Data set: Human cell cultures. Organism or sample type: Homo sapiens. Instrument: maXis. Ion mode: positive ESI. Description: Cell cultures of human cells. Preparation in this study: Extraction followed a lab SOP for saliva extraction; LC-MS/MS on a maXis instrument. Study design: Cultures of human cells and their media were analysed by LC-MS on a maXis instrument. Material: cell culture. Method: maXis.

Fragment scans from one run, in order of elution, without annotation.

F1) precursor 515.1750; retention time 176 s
1) 116.067:26.7
2) 160.046:29.5
3) 176.070:92.1
4) 217.052:52.7
5) 218.078:36.5
6) 220.043:36.8
7) 255.108:28.3
8) 289.119:34.9
9) 320.126:27.3
10) 337.104:32.7
11) 338.125:42.2
12) 339.120:27.3
13) 497.152:100.0
14) 498.162:51.7

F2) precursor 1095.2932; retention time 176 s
1) 160.040:26.5
2) 273.052:67.7
3) 291.068:46.1
4) 328.101:24.4
5) 353.121:37.9
6) 408.113:26.9
7) 425.109:31.7
8) 463.164:24.8
9) 466.122:42.9
10) 507.160:67.7
11) 581.181:76.5
12) 655.195:33.4
13) 743.177:100.0
14) 744.185:57.3

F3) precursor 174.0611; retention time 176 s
1) 109.105:16.1
2) 128.055:66.6
3) 157.086:11.9
4) 174.057:100.0

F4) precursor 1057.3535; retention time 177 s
1) 160.042:10.2
2) 174.060:9.7
3) 177.100:2.3
4) 263.120:2.8
5) 309.127:28.4
6) 310.131:6.1
7) 335.106:2.2
8) 353.116:100.0
9) 354.121:18.9
10) 355.116:4.9
11) 705.225:2.1

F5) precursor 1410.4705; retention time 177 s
1) 160.044:3.8
2) 309.128:16.9
3) 310.127:2.6
4) 353.117:100.0
5) 354.121:19.0
6) 355.116:5.2
7) 705.228:17.9
8) 706.222:8.3
9) 707.219:4.8
10) 1057.340:2.0

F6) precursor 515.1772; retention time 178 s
1) 160.045:83.5
2) 217.065:37.6
3) 219.065:20.4
4) 220.053:28.5
5) 221.046:19.8
6) 291.099:19.8
7) 292.115:22.6
8) 333.095:21.9
9) 335.105:41.5
10) 347.107:30.0
11) 353.112:33.9
12) 367.137:22.4
13) 497.154:54.1
14) 515.172:100.0

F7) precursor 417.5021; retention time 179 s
1) 91.056:18.2
2) 114.040:10.5
3) 140.073:21.9
4) 160.044:100.0
5) 176.092:15.2
6) 186.088:10.5
7) 203.081:12.3
8) 204.094:14.0
9) 217.064:17.4
10) 221.124:17.0
11) 245.137:10.0
12) 246.122:30.1
13) 263.146:39.3
14) 407.187:14.2

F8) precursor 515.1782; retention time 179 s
1) 160.046:100.0
2) 176.075:28.2
3) 189.069:23.6
4) 217.065:29.7
5) 247.121:25.5
6) 259.072:24.4
7) 335.113:59.9
8) 335.181:23.4
9) 338.121:29.1
10) 417.493:83.5
11) 423.492:38.7
12) 423.829:51.8
13) 424.158:49.7
14) 497.162:33.5

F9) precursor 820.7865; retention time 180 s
1) 199.077:34.8
2) 217.066:36.5
3) 263.153:32.3
4) 320.137:32.6
5) 355.075:43.6
6) 417.048:31.3
7) 438.210:42.9
8) 471.012:27.7
9) 625.751:100.0
10) 626.249:47.8
11) 634.754:42.3
12) 635.260:36.5
13) 644.019:29.0
14) 662.230:29.0

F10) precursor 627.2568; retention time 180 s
1) 122.065:14.9
2) 140.071:12.1
3) 176.080:13.1
4) 217.069:26.9
5) 222.048:13.7
6) 239.118:16.4
7) 246.128:13.9
8) 263.151:14.7
9) 378.198:14.2
10) 407.192:17.3
11) 438.202:20.3
12) 624.028:55.0
13) 625.021:15.2
14) 625.734:100.0

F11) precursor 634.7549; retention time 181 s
1) 122.061:14.8
2) 217.063:12.4
3) 220.049:11.4
4) 246.118:12.5
5) 263.146:34.5
6) 407.184:15.1
7) 438.211:19.5
8) 582.254:15.6
9) 597.247:19.1
10) 598.231:11.5
11) 625.735:100.0
12) 626.236:50.2
13) 626.740:30.6
14) 627.238:22.3

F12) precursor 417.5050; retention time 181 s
1) 114.038:16.6
2) 140.073:19.0
3) 160.043:100.0
4) 176.097:19.1
5) 177.100:8.2
6) 186.087:25.2
7) 217.066:9.6
8) 218.060:8.1
9) 221.129:9.4
10) 228.109:8.7
11) 246.128:19.4
12) 248.096:9.7
13) 263.143:31.6
14) 336.111:8.7
